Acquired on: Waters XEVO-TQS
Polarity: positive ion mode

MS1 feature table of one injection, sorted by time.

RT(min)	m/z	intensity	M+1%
0.22	87.383	2.9e6	-
0.22	181.908	1.7e6	-
0.22	148.159	1.7e6	-
0.32	128.947	2.0e7	-
0.32	129.011	2.0e7	-
0.32	129.075	1.9e7	-
0.32	128.755	1.8e7	-
0.32	128.883	1.7e7	-
0.32	128.819	1.7e7	-
0.32	129.203	1.6e7	-
0.32	128.690	1.5e7	-
0.32	129.139	1.4e7	-
0.32	128.562	1.4e7	-
0.32	128.498	1.3e7	-
0.32	158.854	4.6e6	-
0.32	128.370	4.5e6	-
0.32	234.994	3.8e6	-
0.32	158.918	3.6e6	-
0.32	159.110	3.5e6	-
0.32	158.982	3.4e6	-
0.32	156.612	1.6e6	-
0.36	115.818	2.1e6	-
0.36	149.312	1.9e6	-
0.36	386.942	1.6e6	-
0.39	150.336	2.8e6	-
0.39	174.223	2.4e6	-
0.39	74.766	2.0e6	-
0.39	349.229	2.0e6	-
0.42	173.967	2.3e6	-
0.42	148.479	1.6e6	-
0.42	118.956	1.5e6	-
0.46	74.894	2.1e6	-
0.46	83.540	2.1e6	-
0.46	74.958	1.9e6	-
0.46	193.755	1.7e6	-
0.49	182.228	3.4e6	-
0.49	182.036	2.9e6	-
0.49	220.778	2.5e6	-
0.49	116.779	2.5e6	-
0.49	85.910	2.3e6	-
0.49	129.267	2.2e6	-
0.49	221.034	2.2e6	-
0.49	127.858	2.0e6	-
0.53	116.971	3.7e6	-
0.53	84.693	2.2e6	-
0.53	86.294	2.0e6	-
0.53	140.986	1.7e6	-
0.53	117.355	1.7e6	-
0.53	234.738	1.7e6	-
0.56	179.090	2.2e6	-
0.56	195.164	2.0e6	-
0.56	116.843	1.9e6	-
0.56	179.026	1.7e6	-
0.56	292.753	1.5e6	-
0.59	87.575	3.6e6	-
0.59	235.250	3.1e6	-
0.59	133.301	2.9e6	-
0.59	220.970	2.8e6	-
0.59	128.178	2.5e6	-
0.59	127.986	2.3e6	-
0.59	84.373	2.3e6	-
0.59	88.344	2.2e6	-
0.59	160.262	2.0e6	-
0.59	189.080	2.0e6	-
0.59	132.213	1.8e6	-
0.59	115.754	1.7e6	-
0.63	86.806	5.8e6	-
0.63	86.102	2.9e6	-
0.63	86.230	2.5e6	-
0.63	158.790	2.2e6	-
0.63	220.650	2.1e6	-
0.63	220.714	2.0e6	-
0.63	85.782	1.7e6	-
0.63	145.853	1.6e6	-
0.63	131.764	1.6e6	-
0.63	222.635	1.5e6	-
0.66	222.443	2.3e6	-
0.66	149.568	2.0e6	-
0.66	194.075	2.0e6	-
0.66	220.522	1.7e6	-
0.66	126.577	1.3e6	-
0.70	100.704	2.6e6	-
0.70	84.629	2.5e6	-
0.70	198.942	2.3e6	-
0.70	148.223	2.2e6	-
0.70	68.618	2.0e6	-
0.70	130.420	1.6e6	-
0.73	234.866	2.0e6	-
0.73	85.269	1.8e6	-
0.73	198.750	1.7e6	-
0.76	189.016	2.4e6	-
0.76	157.125	2.3e6	-
0.76	161.543	2.0e6	-
0.76	292.945	2.0e6	-
0.76	220.586	1.8e6	-
0.76	74.574	1.4e6	-
0.80	181.972	3.2e6	-
0.80	292.817	2.7e6	-
0.80	148.543	2.3e6	-
0.80	293.009	2.2e6	-
